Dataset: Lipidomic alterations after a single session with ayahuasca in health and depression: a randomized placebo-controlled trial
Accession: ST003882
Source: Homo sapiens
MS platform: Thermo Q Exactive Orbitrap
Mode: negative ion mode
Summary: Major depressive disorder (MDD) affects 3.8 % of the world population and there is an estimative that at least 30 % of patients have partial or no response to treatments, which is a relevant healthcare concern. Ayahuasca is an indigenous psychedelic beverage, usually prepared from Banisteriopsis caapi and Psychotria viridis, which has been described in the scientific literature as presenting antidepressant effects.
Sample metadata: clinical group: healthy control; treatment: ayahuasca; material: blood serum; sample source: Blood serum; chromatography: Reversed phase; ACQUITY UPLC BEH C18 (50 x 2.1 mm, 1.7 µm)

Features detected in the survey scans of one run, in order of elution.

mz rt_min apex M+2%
218.963 4.32 8.8e4 -
358.951 4.32 8.4e4 -
328.959 4.33 3.3e5 45
353.014 4.33 2.9e5 -
282.971 4.34 1.8e5 -
355.010 4.34 1.4e5 -
223.798 4.34 1.2e5 -
125.043 4.34 9.4e4 -
452.072 4.34 8.1e4 -
123.056 4.34 8.0e4 -
169.017 4.34 7.6e4 -
307.993 4.36 3.2e5 -
130.992 4.36 1.6e5 -
216.989 4.36 1.1e5 -
618.298 4.36 9.6e4 -
122.025 4.36 7.3e4 -
380.033 4.37 4.4e5 -
278.001 4.37 3.3e5 -
129.019 4.37 1.1e5 -
550.840 4.37 7.2e4 -
471.282 4.38 9.7e4 -
520.281 4.38 7.7e4 -
171.066 4.39 1.0e5 -
225.113 4.39 7.6e4 -
354.014 4.39 7.3e4 -
331.264 4.41 3.0e5 -
327.254 4.41 9.1e4 -
468.837 4.41 7.6e4 -
452.278 4.42 2.0e5 -
167.071 4.42 8.9e4 -
332.884 4.42 7.6e4 -
139.023 4.42 7.5e4 -
141.012 4.43 2.5e5 -
521.240 4.43 1.8e5 -
423.260 4.43 1.5e5 -
455.214 4.43 1.5e5 -
445.256 4.43 1.5e5 -
157.050 4.43 9.6e4 -
437.276 4.43 9.1e4 -
274.962 4.43 9.0e4 -
